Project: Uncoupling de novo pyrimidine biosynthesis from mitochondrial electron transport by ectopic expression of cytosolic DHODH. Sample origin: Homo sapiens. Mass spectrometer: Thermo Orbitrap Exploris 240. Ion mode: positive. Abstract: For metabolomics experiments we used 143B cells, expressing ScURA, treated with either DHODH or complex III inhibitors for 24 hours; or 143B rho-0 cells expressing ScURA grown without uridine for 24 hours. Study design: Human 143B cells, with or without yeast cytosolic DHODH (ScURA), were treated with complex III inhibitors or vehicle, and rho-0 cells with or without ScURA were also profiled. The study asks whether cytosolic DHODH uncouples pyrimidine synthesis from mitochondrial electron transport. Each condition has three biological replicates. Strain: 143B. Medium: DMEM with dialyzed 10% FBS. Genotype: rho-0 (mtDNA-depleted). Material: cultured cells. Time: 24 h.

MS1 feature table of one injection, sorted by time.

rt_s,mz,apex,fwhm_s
73,394.353,1.6e5,7
74,470.348,5.6e5,15
74,400.305,2.6e5,9
74,223.118,2.3e5,6
74,556.304,1.8e5,10
75,397.259,7.6e5,13
75,880.484,5.5e5,4
75,259.190,4.5e5,13
75,554.288,4.1e5,6
75,429.249,3.5e5,18
75,350.327,2.9e5,11
75,281.175,2.8e5,15
75,203.107,2.8e5,18
75,490.280,2.4e5,9
75,108.059,2.3e5,6
75,97.046,1.8e5,4
76,879.682,1.0e6,6
76,267.172,3.4e5,20
76,733.070,3.4e5,9
76,299.258,2.4e5,8
76,356.279,2.3e5,13
76,572.334,2.0e5,13
77,221.117,7.3e5,20
77,343.332,5.6e5,20
77,879.483,5.5e5,6
77,293.175,3.5e5,19
77,494.360,3.4e5,9
77,526.314,2.9e5,14
77,509.379,2.6e5,9
77,342.264,2.6e5,7
77,430.280,2.5e5,9
77,275.258,2.0e5,6
78,413.177,9.6e5,19
78,388.167,9.0e5,7
78,880.284,7.3e5,6
78,295.190,6.1e5,7
78,259.169,5.8e5,20
78,418.244,5.3e5,20
78,328.212,4.7e5,9
78,119.049,4.3e5,16
